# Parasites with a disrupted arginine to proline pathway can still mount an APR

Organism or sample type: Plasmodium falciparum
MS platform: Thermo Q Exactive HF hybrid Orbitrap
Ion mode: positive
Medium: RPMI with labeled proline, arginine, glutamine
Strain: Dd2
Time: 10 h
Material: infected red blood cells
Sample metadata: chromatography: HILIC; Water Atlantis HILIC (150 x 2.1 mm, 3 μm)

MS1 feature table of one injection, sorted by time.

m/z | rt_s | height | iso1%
118.065 | 840 | 7.8e5 | -
100.076 | 841 | 3.7e6 | -
196.170 | 841 | 4.1e6 | -
125.986 | 841 | 1.5e6 | -
118.086 | 841 | 1.2e6 | -
141.959 | 841 | 1.1e6 | -
74.096 | 841 | 9.0e5 | -
216.085 | 841 | 2.3e6 | -
231.116 | 841 | 1.4e6 | -
158.027 | 842 | 3.5e6 | -
141.000 | 842 | 1.2e6 | -
84.960 | 842 | 6.2e5 | -
214.085 | 842 | 4.6e5 | -
197.173 | 843 | 4.8e5 | 10
124.087 | 843 | 4.0e5 | -
141.959 | 843 | 1.1e6 | -
163.133 | 843 | 6.2e5 | -
197.173 | 843 | 5.9e5 | 8
184.073 | 843 | 5.5e5 | -
167.013 | 843 | 5.5e5 | -
100.076 | 844 | 3.5e6 | -
187.225 | 844 | 1.7e6 | -
74.096 | 844 | 8.5e5 | -
84.960 | 844 | 5.9e5 | -
74.096 | 844 | 9.2e5 | -
163.133 | 844 | 6.2e5 | -
144.982 | 844 | 4.9e5 | -
118.065 | 845 | 7.6e5 | -
130.159 | 845 | 8.4e5 | -
84.960 | 846 | 5.9e5 | -
130.159 | 847 | 8.1e5 | -
84.960 | 847 | 5.3e5 | -
182.985 | 847 | 9.1e5 | -
167.013 | 847 | 5.9e5 | -
194.154 | 847 | 4.2e5 | -
100.076 | 847 | 3.5e6 | -
118.065 | 848 | 7.7e5 | -
239.106 | 848 | 1.5e6 | -
118.086 | 848 | 1.5e6 | -
184.073 | 848 | 1.3e6 | 5
194.154 | 848 | 4.1e5 | -
100.076 | 848 | 3.5e6 | -
172.133 | 848 | 1.0e6 | -
214.093 | 849 | 5.2e5 | -
100.076 | 849 | 3.5e6 | -
141.959 | 849 | 1.1e6 | -
74.096 | 849 | 9.2e5 | -
100.076 | 849 | 3.3e6 | -
182.985 | 849 | 8.8e5 | -
130.159 | 849 | 8.7e5 | -
129.139 | 849 | 6.7e5 | -
163.133 | 849 | 6.7e5 | -
167.013 | 849 | 5.1e5 | -
118.086 | 849 | 1.2e6 | -
118.065 | 849 | 7.6e5 | -
100.076 | 850 | 3.7e6 | -
118.065 | 850 | 7.8e5 | -
124.087 | 851 | 4.3e5 | -
141.958 | 851 | 1.2e6 | -
84.960 | 851 | 6.2e5 | -
194.154 | 851 | 4.2e5 | -
214.084 | 851 | 4.1e5 | -
197.173 | 852 | 5.6e5 | -
167.013 | 852 | 5.1e5 | -
118.086 | 852 | 1.2e6 | -
199.188 | 852 | 8.2e5 | -
182.985 | 852 | 8.6e5 | -
118.065 | 852 | 8.3e5 | -
74.096 | 853 | 9.0e5 | -
167.013 | 853 | 4.9e5 | -
163.133 | 854 | 6.7e5 | -
129.139 | 854 | 5.8e5 | -
125.986 | 855 | 1.4e6 | -
118.086 | 855 | 1.1e6 | -
158.027 | 855 | 2.9e6 | -
118.065 | 855 | 7.5e5 | -
74.096 | 855 | 7.4e5 | -
163.133 | 856 | 6.7e5 | -
167.013 | 856 | 5.1e5 | -
100.076 | 856 | 3.6e6 | -
197.173 | 857 | 5.5e5 | 9
199.189 | 857 | 7.2e5 | 6
118.086 | 857 | 1.1e6 | -
141.000 | 857 | 1.1e6 | -
187.225 | 858 | 1.5e6 | -
74.096 | 858 | 9.4e5 | -
84.960 | 858 | 6.0e5 | -
125.986 | 858 | 1.4e6 | -
118.086 | 858 | 1.2e6 | -
130.159 | 858 | 8.4e5 | -
199.189 | 858 | 7.8e5 | -
187.225 | 859 | 1.9e6 | -
172.133 | 859 | 9.5e5 | -
182.985 | 859 | 8.4e5 | -
141.959 | 860 | 1.1e6 | -
231.116 | 860 | 1.4e6 | -
216.085 | 860 | 2.3e6 | -
141.000 | 860 | 1.2e6 | -
158.027 | 861 | 3.5e6 | -
74.096 | 861 | 9.2e5 | -
167.013 | 861 | 4.7e5 | -
182.985 | 862 | 8.3e5 | -
187.225 | 862 | 1.6e6 | -
125.986 | 862 | 1.4e6 | -
130.159 | 862 | 8.1e5 | -
141.959 | 862 | 1.2e6 | -
199.189 | 862 | 7.5e5 | -
141.000 | 863 | 1.1e6 | -
74.096 | 863 | 8.4e5 | -
100.076 | 863 | 3.5e6 | -
182.985 | 863 | 8.0e5 | -
118.065 | 863 | 7.8e5 | -
118.086 | 864 | 1.1e6 | -
125.986 | 865 | 1.3e6 | -
167.013 | 865 | 4.8e5 | -
84.960 | 865 | 5.9e5 | -
196.170 | 865 | 4.2e6 | -
125.986 | 865 | 1.4e6 | -
130.159 | 865 | 8.0e5 | -
141.000 | 866 | 1.1e6 | -
84.960 | 866 | 5.6e5 | -
100.076 | 866 | 3.7e6 | -
182.985 | 866 | 8.9e5 | -
163.133 | 866 | 6.6e5 | -
124.087 | 866 | 4.4e5 | -
100.076 | 867 | 3.9e6 | -
194.154 | 867 | 4.6e5 | -
124.087 | 867 | 4.1e5 | -
141.959 | 867 | 1.3e6 | -
118.086 | 867 | 1.2e6 | -
100.076 | 868 | 3.7e6 | -
199.189 | 868 | 8.4e5 | -
130.159 | 868 | 7.9e5 | -
74.096 | 869 | 9.0e5 | -
100.076 | 869 | 3.7e6 | -
216.085 | 869 | 2.1e6 | -
141.000 | 869 | 1.2e6 | -
118.065 | 869 | 7.1e5 | -
214.093 | 869 | 4.4e5 | -
118.065 | 870 | 8.0e5 | -
118.086 | 870 | 1.2e6 | -
182.985 | 870 | 9.0e5 | -
84.960 | 870 | 5.8e5 | -
130.159 | 872 | 8.7e5 | -
129.139 | 872 | 5.9e5 | -
167.013 | 872 | 4.7e5 | -
216.085 | 872 | 1.8e6 | -
118.065 | 872 | 7.5e5 | -
100.076 | 872 | 3.7e6 | -
84.960 | 873 | 5.0e5 | -
129.139 | 873 | 4.7e5 | -
216.085 | 873 | 2.2e6 | -
125.986 | 873 | 1.4e6 | -
84.960 | 874 | 5.9e5 | -
141.000 | 874 | 1.2e6 | -
182.985 | 874 | 9.4e5 | -
141.959 | 875 | 1.4e6 | -
118.086 | 875 | 1.2e6 | -
74.096 | 875 | 9.4e5 | -
163.133 | 875 | 6.6e5 | -
167.013 | 875 | 5.0e5 | -
216.085 | 876 | 2.0e6 | -
118.065 | 876 | 7.9e5 | -
100.076 | 876 | 3.8e6 | -
125.986 | 876 | 1.5e6 | -
118.086 | 876 | 1.2e6 | -
130.159 | 876 | 9.0e5 | -
197.173 | 876 | 5.6e5 | -
129.139 | 876 | 5.2e5 | -
215.089 | 877 | 4.0e5 | -
231.116 | 877 | 1.3e6 | -
141.000 | 877 | 1.1e6 | 7
100.076 | 877 | 3.7e6 | -
172.133 | 877 | 1.1e6 | -
199.189 | 877 | 7.7e5 | 10
163.133 | 877 | 6.9e5 | -
84.960 | 877 | 5.7e5 | -
182.985 | 878 | 9.4e5 | 7
124.087 | 878 | 4.1e5 | -
84.960 | 879 | 5.5e5 | -
167.013 | 879 | 4.4e5 | -
163.133 | 880 | 6.1e5 | -
214.095 | 880 | 4.5e5 | 11
124.087 | 880 | 4.4e5 | -
144.982 | 880 | 4.3e5 | 5
279.093 | 881 | 1.9e6 | -
125.986 | 881 | 1.4e6 | -
141.959 | 881 | 1.4e6 | -
118.086 | 881 | 1.2e6 | -
130.159 | 881 | 8.3e5 | -
163.133 | 881 | 6.9e5 | -
84.960 | 881 | 6.1e5 | -
141.000 | 881 | 1.1e6 | -
74.096 | 881 | 8.7e5 | -
118.065 | 881 | 7.6e5 | -
129.139 | 882 | 4.6e5 | -
100.076 | 883 | 3.5e6 | -
187.225 | 883 | 1.7e6 | -
118.086 | 883 | 1.1e6 | -
125.986 | 883 | 1.3e6 | -
